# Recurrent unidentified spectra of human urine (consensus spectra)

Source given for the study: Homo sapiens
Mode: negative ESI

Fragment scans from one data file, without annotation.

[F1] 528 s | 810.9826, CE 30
* (107.0501,2)
* (187.0070,81)
* (188.0105,2)
* (189.0029,2)
* (333.0117,26)
* (361.1127,2)
* (397.0036,1)
* (412.9686,57)
* (441.0693,80)
* (521.0261,100)
* (600.9834,3)

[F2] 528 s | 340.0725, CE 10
* (113.0238,1)
* (165.0414,100)
* (166.0447,5)
* (340.0720,81)

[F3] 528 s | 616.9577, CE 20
* (187.0070,38)
* (188.0106,3)
* (189.0028,2)
* (348.9841,12)
* (377.0848,18)
* (428.9388,2)
* (429.0493,3)
* (457.0417,100)
* (536.9982,13)

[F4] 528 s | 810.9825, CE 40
* (79.9572,3)
* (107.0501,7)
* (187.0070,74)
* (188.0105,1)
* (189.0026,1)
* (306.9268,1)
* (333.0118,100)
* (361.1125,45)
* (412.9686,16)
* (441.0693,76)
* (521.0264,4)

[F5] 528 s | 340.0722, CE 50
* (108.0195,2)
* (126.0301,3)
* (165.0410,100)
* (166.0445,5)

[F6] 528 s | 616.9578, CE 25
* (187.0070,60)
* (188.0105,3)
* (189.0028,3)
* (348.9842,26)
* (349.9921,2)
* (377.0847,100)
* (428.9651,2)
* (429.0494,3)
* (457.0417,84)

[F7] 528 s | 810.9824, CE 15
* (187.0070,13)
* (397.0036,6)
* (398.0066,1)
* (399.0011,2)
* (521.0261,6)
* (600.9830,100)

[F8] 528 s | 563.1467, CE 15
* (187.0070,100)

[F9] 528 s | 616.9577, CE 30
* (187.0070,49)
* (188.0106,2)
* (189.0028,2)
* (348.9843,13)
* (349.0057,1)
* (349.9920,1)
* (377.0848,100)
* (429.0493,2)
* (457.0417,14)

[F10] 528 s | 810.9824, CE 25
* (187.0070,41)
* (188.0104,2)
* (189.0028,1)
* (333.0119,3)
* (397.0037,2)
* (412.9685,22)
* (441.0692,13)
* (521.0261,100)
* (600.9831,18)

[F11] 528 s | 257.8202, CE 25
* (79.9571,1)
* (107.0501,2)
* (178.0509,5)
* (187.0070,1)
* (189.0028,9)
* (190.0061,2)
* (219.8456,48)
* (221.8425,100)

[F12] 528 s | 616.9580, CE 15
* (187.0070,55)
* (188.0105,4)
* (189.0028,5)
* (348.9840,7)
* (377.0849,4)
* (428.9391,11)
* (429.0493,2)
* (457.0417,100)
* (536.9985,100)
